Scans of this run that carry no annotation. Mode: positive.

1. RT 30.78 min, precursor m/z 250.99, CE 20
mz,intensity
196.97,40
223.98,98
241.99,100
250.99,52

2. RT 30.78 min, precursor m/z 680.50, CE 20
mz,intensity
607.40,23
608.40,11
663.46,100
664.46,48

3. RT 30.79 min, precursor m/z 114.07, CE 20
mz,intensity
70.07,61
114.07,100

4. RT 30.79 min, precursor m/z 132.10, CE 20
mz,intensity
86.10,100

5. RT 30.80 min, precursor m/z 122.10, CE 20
mz,intensity
122.10,100

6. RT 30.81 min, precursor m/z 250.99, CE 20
mz,intensity
196.97,76
223.98,98
241.99,100
250.99,50

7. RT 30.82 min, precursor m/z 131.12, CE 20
mz,intensity
86.10,100

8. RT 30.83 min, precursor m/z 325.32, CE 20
mz,intensity
311.30,100

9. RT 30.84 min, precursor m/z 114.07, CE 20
mz,intensity
70.07,100
114.07,95

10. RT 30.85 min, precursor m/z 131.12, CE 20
mz,intensity
86.10,100
131.12,37

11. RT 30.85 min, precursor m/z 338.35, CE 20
mz,intensity
90.06,100

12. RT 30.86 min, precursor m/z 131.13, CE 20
mz,intensity
86.10,100

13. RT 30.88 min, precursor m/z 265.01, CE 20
mz,intensity
223.98,71
241.99,57
250.99,100
251.99,34

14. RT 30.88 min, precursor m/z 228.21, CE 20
mz,intensity
67.06,43
81.07,43
83.09,58
95.09,100
109.11,74

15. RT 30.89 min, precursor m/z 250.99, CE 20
mz,intensity
196.97,70
223.98,95
241.99,100
250.99,54

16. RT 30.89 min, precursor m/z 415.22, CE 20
mz,intensity
119.09,100

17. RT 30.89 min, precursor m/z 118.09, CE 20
mz,intensity
72.08,100

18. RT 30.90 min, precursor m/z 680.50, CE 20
mz,intensity
607.40,21
663.46,100
664.47,41
665.47,13

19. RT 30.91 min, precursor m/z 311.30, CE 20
mz,intensity
91.06,100

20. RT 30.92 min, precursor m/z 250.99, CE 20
mz,intensity
196.97,67
223.98,100
241.99,87
250.99,54

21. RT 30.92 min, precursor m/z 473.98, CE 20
mz,intensity
464.97,78
473.96,100

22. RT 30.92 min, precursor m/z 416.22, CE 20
mz,intensity
119.09,100

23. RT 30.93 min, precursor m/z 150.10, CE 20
mz,intensity
150.10,100

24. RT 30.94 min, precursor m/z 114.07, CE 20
mz,intensity
70.07,95
114.07,100

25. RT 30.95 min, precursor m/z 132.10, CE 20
mz,intensity
86.10,100

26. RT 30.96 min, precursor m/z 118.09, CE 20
mz,intensity
72.08,100

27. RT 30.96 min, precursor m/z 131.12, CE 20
mz,intensity
86.10,100

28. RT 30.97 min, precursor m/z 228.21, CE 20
mz,intensity
81.07,40
83.09,44
95.09,100
109.11,56

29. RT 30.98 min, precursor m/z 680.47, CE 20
mz,intensity
607.40,21
608.40,15
663.46,100
664.47,48
665.48,16

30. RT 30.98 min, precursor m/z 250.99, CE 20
mz,intensity
196.97,50
223.98,100
241.99,76
250.99,64

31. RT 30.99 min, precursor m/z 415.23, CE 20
mz,intensity
119.09,100

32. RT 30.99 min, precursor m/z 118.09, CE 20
mz,intensity
70.07,24
72.08,100

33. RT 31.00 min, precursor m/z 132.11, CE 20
mz,intensity
86.10,100

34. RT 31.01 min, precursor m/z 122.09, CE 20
mz,intensity
122.10,100

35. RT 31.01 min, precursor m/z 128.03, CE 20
mz,intensity
93.06,100
128.03,38

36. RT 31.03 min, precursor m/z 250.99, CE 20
mz,intensity
196.97,100
223.98,95
241.99,99
250.99,44

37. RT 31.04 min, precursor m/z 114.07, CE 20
mz,intensity
70.07,74
114.07,100

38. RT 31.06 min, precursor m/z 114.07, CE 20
mz,intensity
70.07,90
114.07,100

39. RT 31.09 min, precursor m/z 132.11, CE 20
mz,intensity
86.10,100

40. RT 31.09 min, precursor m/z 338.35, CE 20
mz,intensity
90.06,73
338.35,100

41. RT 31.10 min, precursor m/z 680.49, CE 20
mz,intensity
607.40,24
608.40,15
663.46,100
664.47,46
665.48,13

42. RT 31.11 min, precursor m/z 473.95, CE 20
mz,intensity
464.97,90
473.96,100

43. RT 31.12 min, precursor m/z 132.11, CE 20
mz,intensity
86.10,100

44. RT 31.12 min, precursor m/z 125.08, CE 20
mz,intensity
93.06,100

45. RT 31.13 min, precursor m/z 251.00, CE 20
mz,intensity
196.97,72
223.98,88
241.99,100
250.99,41

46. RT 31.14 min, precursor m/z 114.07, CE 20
mz,intensity
70.07,100
114.07,68

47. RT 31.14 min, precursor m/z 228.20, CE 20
mz,intensity
67.06,45
81.07,50
95.09,100
109.11,48
175.15,46

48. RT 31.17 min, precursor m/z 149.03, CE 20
mz,intensity
108.08,100

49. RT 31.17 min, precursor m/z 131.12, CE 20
mz,intensity
86.10,100

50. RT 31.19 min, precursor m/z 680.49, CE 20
mz,intensity
607.40,19
608.40,13
663.46,100
664.47,54
665.47,13

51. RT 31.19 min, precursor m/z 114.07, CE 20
mz,intensity
70.07,100
114.07,78

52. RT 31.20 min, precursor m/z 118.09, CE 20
mz,intensity
72.08,100

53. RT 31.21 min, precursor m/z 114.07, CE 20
mz,intensity
70.07,100
114.07,59

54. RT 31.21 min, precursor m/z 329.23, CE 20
mz,intensity
91.06,100
95.09,35
293.25,35
311.30,45

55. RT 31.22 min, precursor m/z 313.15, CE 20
mz,intensity
91.06,100
279.24,26

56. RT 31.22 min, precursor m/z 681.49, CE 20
mz,intensity
607.40,16
663.46,100
664.47,39
665.47,9

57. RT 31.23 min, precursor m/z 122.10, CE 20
mz,intensity
122.10,100

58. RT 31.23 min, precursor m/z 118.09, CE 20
mz,intensity
72.08,100

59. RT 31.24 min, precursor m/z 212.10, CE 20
mz,intensity
89.06,100
212.10,76

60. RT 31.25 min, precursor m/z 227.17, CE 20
mz,intensity
67.06,56
81.07,61
83.09,52
95.09,100
97.11,67
109.10,61

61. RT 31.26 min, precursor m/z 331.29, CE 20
mz,intensity
91.06,100

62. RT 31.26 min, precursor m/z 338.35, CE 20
mz,intensity
90.06,100

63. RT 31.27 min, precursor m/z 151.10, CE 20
mz,intensity
150.10,100

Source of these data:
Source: Homo sapiens
MS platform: Bruker Impact II QqTOF
Study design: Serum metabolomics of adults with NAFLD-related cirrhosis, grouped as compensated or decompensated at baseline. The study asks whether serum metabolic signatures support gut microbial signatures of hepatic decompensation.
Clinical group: compensated NAFLD-related cirrhosis
Method: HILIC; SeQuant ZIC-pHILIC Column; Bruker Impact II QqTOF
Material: serum
Sample: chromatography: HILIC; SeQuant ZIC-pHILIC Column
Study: Cirrhosis-related metabolomics study
Repository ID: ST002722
